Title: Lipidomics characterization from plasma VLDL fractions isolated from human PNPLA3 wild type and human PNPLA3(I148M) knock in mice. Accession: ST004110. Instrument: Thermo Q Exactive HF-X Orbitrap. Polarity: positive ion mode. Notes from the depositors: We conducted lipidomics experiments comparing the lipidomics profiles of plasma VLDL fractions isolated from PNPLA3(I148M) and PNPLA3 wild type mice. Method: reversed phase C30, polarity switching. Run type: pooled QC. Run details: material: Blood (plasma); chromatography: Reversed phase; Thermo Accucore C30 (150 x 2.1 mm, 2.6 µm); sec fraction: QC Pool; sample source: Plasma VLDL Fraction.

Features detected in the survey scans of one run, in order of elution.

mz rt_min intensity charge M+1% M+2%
1156.154 24.07 4.6e5 - - -
211.096 24.07 4.3e5 - - -
723.723 24.07 2.3e5 - - -
1011.072 24.09 3.6e5 - - -
295.188 24.09 3.1e5 - - -
231.135 24.09 3.0e5 - - -
550.540 24.09 2.8e5 - - -
705.590 24.09 2.7e5 - - -
221.101 24.09 2.6e5 - - -
538.509 24.10 4.2e5 - - -
860.765 24.10 3.2e5 - - -
239.080 24.10 2.8e5 - - -
873.882 24.10 2.8e5 - - -
241.096 24.12 3.7e5 - - -
507.514 24.12 3.3e5 - - -
1094.161 24.12 3.2e5 - - -
923.957 24.12 2.4e5 - - -
740.578 24.13 3.9e5 - - -
344.228 24.15 3.9e5 - - -
740.702 24.15 3.0e5 - - -
624.611 24.15 2.4e5 - - -
1065.123 24.16 4.7e5 - - -
927.923 24.16 3.6e5 - - -
1238.245 24.16 3.2e5 - - -
540.448 24.16 2.9e5 - - -
1093.154 24.16 2.8e5 - - -
739.703 24.16 2.5e5 - - -
215.175 24.16 2.4e5 - - -
771.672 24.18 6.0e5 1 52 -
240.108 24.18 2.8e5 - - -
211.181 24.19 3.6e5 - - -
340.332 24.19 2.8e5 - - -
913.941 24.21 8.1e5 - - -
1036.081 24.21 4.4e5 - - -
272.155 24.21 4.1e5 - - -
951.988 24.21 3.9e5 - - -
531.525 24.21 2.7e5 - - -
842.889 24.22 3.5e5 - - -
1063.110 24.22 2.8e5 - - -
704.691 24.22 2.7e5 - - -
887.911 24.22 2.5e5 - - -
235.155 24.23 3.5e5 - - -
1054.095 24.23 3.2e5 - - -
323.145 24.23 3.2e5 - - -
939.956 24.23 3.0e5 - - -
243.145 24.25 3.9e5 - - -
681.485 24.25 3.0e5 - - -
554.533 24.25 2.9e5 - - -
231.135 24.25 2.7e5 - - -
954.007 24.26 6.6e5 - - -
1156.156 24.26 3.9e5 - - -
775.696 24.26 3.3e5 - - -
435.456 24.26 3.0e5 - - -
765.720 24.28 5.0e5 - - -
1051.136 24.28 3.7e5 - - -
759.223 24.28 3.6e5 - - -
351.330 24.28 3.5e5 - - -
527.435 24.28 3.3e5 - - -
479.482 24.28 2.9e5 - - -
559.556 24.28 2.6e5 - - -
845.850 24.29 3.7e5 - - -
734.728 24.29 3.1e5 - - -
282.117 24.31 4.2e5 - - -
723.515 24.31 3.4e5 - - -
926.980 24.31 3.3e5 - - -
1140.136 24.32 4.5e5 - - -
266.173 24.32 4.3e5 - - -
751.633 24.32 3.7e5 - - -
830.852 24.32 3.6e5 - - -
279.181 24.32 3.2e5 - - -
645.630 24.32 2.9e5 - - -
260.135 24.32 2.5e5 - - -
531.525 24.32 2.4e5 - - -
538.509 24.33 4.1e5 - - -
969.887 24.33 3.3e5 - - -
789.788 24.35 4.6e5 - - -
922.953 24.35 3.2e5 - - -
269.197 24.35 3.2e5 - - -
244.165 24.35 3.1e5 - - -
301.162 24.35 3.0e5 - - -
506.513 24.35 2.7e5 - - -
966.980 24.36 3.6e5 1 89 -
390.298 24.36 3.4e5 - - -
740.701 24.36 3.0e5 - - -
744.674 24.36 2.5e5 - - -
1024.046 24.38 4.3e5 - - -
224.833 24.38 4.3e5 - - -
648.629 24.38 4.2e5 - - -
980.019 24.38 4.1e5 - - -
681.595 24.38 4.1e5 - - -
791.690 24.38 3.8e5 - - -
344.176 24.38 3.5e5 - - -
455.377 24.38 3.3e5 - - -
1079.104 24.38 3.1e5 - - -
970.003 24.39 7.4e5 - - -
409.312 24.39 4.4e5 - - -
213.098 24.39 4.0e5 - - -
685.436 24.39 3.9e5 - - -
265.239 24.39 3.1e5 - - -
241.096 24.39 3.0e5 - - -
249.171 24.39 3.0e5 - - -
556.442 24.39 2.9e5 - - -
510.478 24.39 2.9e5 - - -
1266.282 24.39 2.7e5 - - -
276.119 24.39 2.7e5 - - -
999.036 24.41 4.4e5 - - -
1066.129 24.41 4.2e5 - - -
740.578 24.41 4.1e5 - - -
943.975 24.41 3.5e5 - - -
294.155 24.41 3.1e5 - - -
788.786 24.41 2.8e5 - - -
714.659 24.41 2.7e5 - - -
981.032 24.42 6.8e5 - - -
1008.050 24.42 5.5e5 - - -
1027.069 24.42 4.5e5 - - -
730.659 24.42 4.2e5 - - -
551.241 24.42 4.2e5 - - -
787.691 24.42 3.7e5 - - -
536.505 24.42 3.5e5 - - -
955.011 24.42 3.1e5 - - -
354.336 24.42 2.9e5 - - -
898.949 24.42 2.5e5 - - -
1007.864 24.44 6.4e5 - - -
214.130 24.44 3.7e5 - - -
260.135 24.44 3.1e5 - - -
1141.139 24.44 2.9e5 - - -
1107.135 24.44 2.8e5 - - -
939.954 24.44 2.3e5 - - -
1152.171 24.45 4.1e5 - - -
773.786 24.45 3.5e5 - - -
568.549 24.45 2.9e5 - - -
1113.109 24.47 4.5e5 - - -
399.308 24.47 4.2e5 - - -
1134.227 24.47 2.8e5 - - -
226.130 24.47 2.8e5 - - -
730.763 24.47 2.6e5 - - -
957.963 24.48 3.7e5 - - -
1093.153 24.48 3.6e5 - - -
438.227 24.48 3.1e5 - - -
977.001 24.48 3.0e5 - - -
231.135 24.48 2.4e5 - - -
1105.192 24.49 5.0e5 - - -
269.172 24.49 3.5e5 - - -
240.171 24.49 2.6e5 - - -
549.481 24.51 4.1e5 - - -
1072.943 24.51 4.1e5 - - -
745.755 24.51 3.7e5 - - -
927.922 24.51 3.5e5 - - -
566.540 24.51 2.9e5 - - -
512.301 24.52 4.0e5 - - -
1054.093 24.52 3.8e5 - - -
227.187 24.52 2.8e5 - - -
1211.218 24.54 3.9e5 - - -
339.177 24.54 3.1e5 - - -
250.178 24.55 1.1e6 - - -
678.666 24.55 3.8e5 - - -
778.784 24.55 3.6e5 - - -
393.333 24.55 3.4e5 - - -
926.980 24.55 3.4e5 - - -
817.819 24.55 3.4e5 - - -
966.979 24.55 3.3e5 - - -
1079.103 24.55 3.3e5 - - -
775.696 24.55 3.2e5 - - -
239.080 24.55 3.1e5 - - -
1133.223 24.55 2.9e5 - - -
955.012 24.55 2.9e5 - - -
479.482 24.55 2.5e5 - - -
725.688 24.57 5.3e5 - - -
942.974 24.57 5.3e5 - - -
556.442 24.57 3.7e5 - - -
664.645 24.57 3.5e5 - - -
1077.090 24.57 3.0e5 - - -
415.303 24.57 2.9e5 - - -
285.131 24.58 1.0e6 - - -
595.524 24.58 3.4e5 - - -
834.846 24.58 3.3e5 - - -
313.117 24.58 3.1e5 - - -
1094.161 24.58 3.0e5 - - -
202.138 24.58 2.6e5 - - -
1125.144 24.61 4.9e5 - - -
842.888 24.61 3.9e5 - - -
1052.078 24.61 3.3e5 - - -
999.979 24.62 3.7e5 - - -
295.213 24.62 3.6e5 - - -
265.166 24.62 3.6e5 - - -
578.572 24.62 2.7e5 - - -
310.235 24.64 8.9e5 - - -
743.677 24.64 3.8e5 - - -
1121.185 24.64 3.4e5 - - -
213.087 24.64 3.0e5 - - -
534.544 24.64 2.2e5 - - -
688.639 24.65 6.5e5 - - -
344.228 24.65 2.7e5 - - -
341.111 24.65 2.7e5 - - -
730.659 24.67 4.3e5 - - -
1107.133 24.67 3.4e5 - - -
751.518 24.68 8.8e5 - - -
517.256 24.68 6.4e5 - - -
1023.041 24.68 4.6e5 - - -
870.919 24.68 4.0e5 - - -
717.724 24.68 3.6e5 - - -
734.729 24.68 3.1e5 - - -
873.881 24.68 2.7e5 - - -
272.970 24.68 2.7e5 - - -
730.763 24.68 2.5e5 - - -
679.575 24.70 9.4e5 - - -
1036.081 24.70 4.0e5 - - -
494.477 24.70 3.9e5 - - -
1033.064 24.70 3.8e5 - - -
354.337 24.70 3.7e5 - - -
772.676 24.70 3.0e5 - - -
276.119 24.70 2.7e5 - - -
1066.130 24.71 4.1e5 - - -
503.494 24.71 3.8e5 - - -
241.095 24.71 3.3e5 - - -
269.064 24.73 5.2e5 - - -
224.176 24.73 4.7e5 - - -
658.510 24.73 3.6e5 - - -
719.651 24.73 2.9e5 - - -
941.973 24.74 8.2e5 - - -
1072.061 24.74 6.6e5 - - -
726.611 24.74 5.2e5 - - -
766.719 24.74 4.9e5 - - -
758.794 24.74 3.8e5 - - -
455.377 24.74 3.8e5 - - -
323.145 24.74 3.7e5 - - -
1049.134 24.75 9.5e5 - - -
413.266 24.75 4.4e5 - - -
231.093 24.75 4.3e5 - - -
1079.102 24.75 3.8e5 - - -
406.293 24.75 3.5e5 - - -
1238.247 24.75 3.4e5 1 82 -
705.590 24.75 3.3e5 - - -
283.213 24.75 3.0e5 - - -
695.692 24.75 2.5e5 - - -
770.692 24.77 6.0e5 - - -
956.956 24.77 4.8e5 - - -
1026.064 24.77 4.7e5 - - -
858.882 24.77 3.8e5 - - -
834.846 24.77 3.6e5 - - -
1091.140 24.77 3.3e5 - - -
775.695 24.77 3.3e5 - - -
226.130 24.77 2.8e5 - - -
269.197 24.77 2.7e5 - - -
971.006 24.78 5.2e5 - - -
673.697 24.78 4.3e5 - - -
1133.224 24.78 3.8e5 - - -
443.334 24.78 3.2e5 - - -
269.172 24.78 3.2e5 - - -
235.130 24.78 2.5e5 - - -
1054.096 24.80 4.4e5 - - -
759.223 24.80 3.7e5 - - -
388.254 24.80 2.9e5 - - -
203.139 24.80 2.8e5 - - -
406.329 24.81 6.2e5 - - -
752.521 24.81 4.9e5 - - -
607.584 24.81 3.2e5 - - -
299.110 24.83 6.3e5 - - -
438.227 24.83 3.8e5 - - -
1141.138 24.83 3.3e5 - - -
510.404 24.83 3.3e5 - - -
295.249 24.83 2.6e5 - - -
855.788 24.83 2.6e5 - - -
399.308 24.84 3.6e5 - - -
526.502 24.84 3.5e5 - - -
786.826 24.84 3.4e5 - - -
645.631 24.84 3.2e5 - - -
325.161 24.84 3.1e5 - - -
1128.123 24.86 5.3e5 - - -
1007.046 24.86 4.7e5 - - -
232.112 24.86 4.0e5 - - -
751.632 24.86 3.7e5 - - -
817.818 24.86 3.6e5 - - -
249.171 24.86 3.1e5 - - -
740.702 24.86 3.0e5 - - -
1134.229 24.86 2.8e5 - - -
1051.072 24.87 4.4e5 - - -
551.241 24.87 3.7e5 - - -
204.117 24.87 3.2e5 - - -
1015.999 24.87 3.2e5 - - -
259.140 24.87 3.1e5 - - -
227.186 24.87 3.0e5 - - -
664.645 24.87 3.0e5 - - -
1156.155 24.87 3.0e5 - - -
757.693 24.88 4.9e5 - - -
1113.107 24.88 4.8e5 - - -
227.175 24.88 4.7e5 - - -
740.576 24.88 4.6e5 - - -
344.176 24.88 3.6e5 - - -
1027.068 24.88 3.3e5 - - -
432.238 24.88 2.7e5 - - -
845.851 24.88 2.6e5 - - -
681.484 24.90 4.0e5 - - -
246.101 24.90 3.0e5 - - -
1014.997 24.91 6.9e5 - - -
295.187 24.91 2.7e5 - - -
263.149 24.93 2.6e5 - - -
204.159 24.93 2.5e5 - - -
237.133 24.94 4.1e5 - - -
265.127 24.94 3.3e5 - - -
268.176 24.94 3.3e5 - - -
830.852 24.94 3.2e5 - - -
289.162 24.94 3.1e5 - - -
1000.982 24.94 3.0e5 - - -
882.950 24.94 2.6e5 - - -
319.284 24.94 2.5e5 - - -
224.832 24.96 3.8e5 - - -
301.162 24.96 3.4e5 - - -
213.087 24.96 3.2e5 - - -
1085.077 24.97 6.2e5 - - -
337.104 24.97 4.4e5 - - -
842.888 24.97 3.3e5 - - -
1092.143 24.97 3.2e5 - - -
1152.172 24.97 3.1e5 - - -
260.135 24.97 2.9e5 - - -
758.794 24.97 2.9e5 - - -
392.313 24.99 5.6e5 - - -
443.183 24.99 4.3e5 - - -
481.444 24.99 3.8e5 - - -
967.043 25.00 5.0e5 - - -
967.985 25.00 4.6e5 - - -
510.478 25.00 2.8e5 - - -
212.149 25.00 2.4e5 - - -
739.573 25.01 7.9e5 - - -
227.100 25.01 4.5e5 - - -
701.729 25.01 3.7e5 - - -
437.193 25.01 3.1e5 - - -
579.553 25.01 3.1e5 - - -
226.130 25.01 2.9e5 - - -
873.881 25.01 2.8e5 - - -
240.108 25.01 2.2e5 - - -
1154.153 25.03 8.1e5 - - -
986.890 25.03 6.7e5 - - -
1071.939 25.03 5.0e5 - - -
1021.026 25.03 3.9e5 - - -
723.513 25.03 3.9e5 - - -
290.234 25.03 3.7e5 - - -
860.765 25.03 3.5e5 - - -
213.098 25.03 3.5e5 - - -
957.963 25.03 3.3e5 - - -
540.448 25.03 3.2e5 - - -
211.180 25.03 3.2e5 - - -
834.846 25.03 2.9e5 - - -
279.181 25.03 2.9e5 - - -
705.639 25.04 9.4e5 - - -
350.298 25.04 4.2e5 - - -
265.165 25.04 3.6e5 - - -
494.477 25.04 3.6e5 - - -
421.352 25.04 3.2e5 - - -
951.988 25.04 3.0e5 - - -
507.514 25.04 2.8e5 - - -
775.694 25.04 2.7e5 - - -
244.165 25.06 4.9e5 - - -
730.660 25.06 4.2e5 - - -
224.834 25.06 4.2e5 - - -
1066.130 25.06 4.0e5 - - -
339.051 25.06 3.8e5 - - -
695.693 25.06 3.3e5 - - -
659.603 25.06 3.1e5 - - -
265.202 25.06 3.0e5 - - -
1121.184 25.06 2.9e5 - - -
272.155 25.07 3.7e5 - - -
734.728 25.07 3.2e5 - - -
969.888 25.07 3.1e5 - - -
415.303 25.07 2.9e5 - - -
1153.177 25.07 2.7e5 - - -
255.106 25.09 9.1e5 - - -
769.693 25.09 5.6e5 - - -
300.202 25.09 4.1e5 - - -
363.310 25.09 3.9e5 - - -
294.155 25.09 3.6e5 - - -
680.639 25.09 3.0e5 - - -
926.981 25.09 2.8e5 - - -
624.611 25.09 2.4e5 - - -
393.333 25.10 3.7e5 - - -
806.815 25.10 3.4e5 - - -
280.096 25.10 3.2e5 - - -
759.752 25.10 2.5e5 - - -
287.146 25.10 2.5e5 - - -
229.199 25.12 4.2e5 - - -
231.135 25.12 3.3e5 - - -
390.298 25.12 3.1e5 - - -
313.117 25.12 2.5e5 - - -
374.303 25.13 6.3e5 - - -
1182.184 25.13 5.8e5 - - -
594.572 25.13 4.2e5 - - -
231.093 25.13 3.9e5 - - -
731.721 25.13 3.4e5 - - -
249.171 25.13 3.3e5 - - -
1094.160 25.13 3.1e5 - - -
554.533 25.13 2.6e5 - - -
271.176 25.13 2.4e5 - - -
526.502 25.13 2.3e5 - - -
477.478 25.15 5.0e5 - - -
1152.172 25.15 3.7e5 - - -
1133.223 25.15 3.5e5 - - -
898.950 25.15 2.9e5 - - -
248.187 25.15 2.8e5 - - -
1068.944 25.15 2.5e5 - - -
1155.155 25.16 7.1e5 - - -
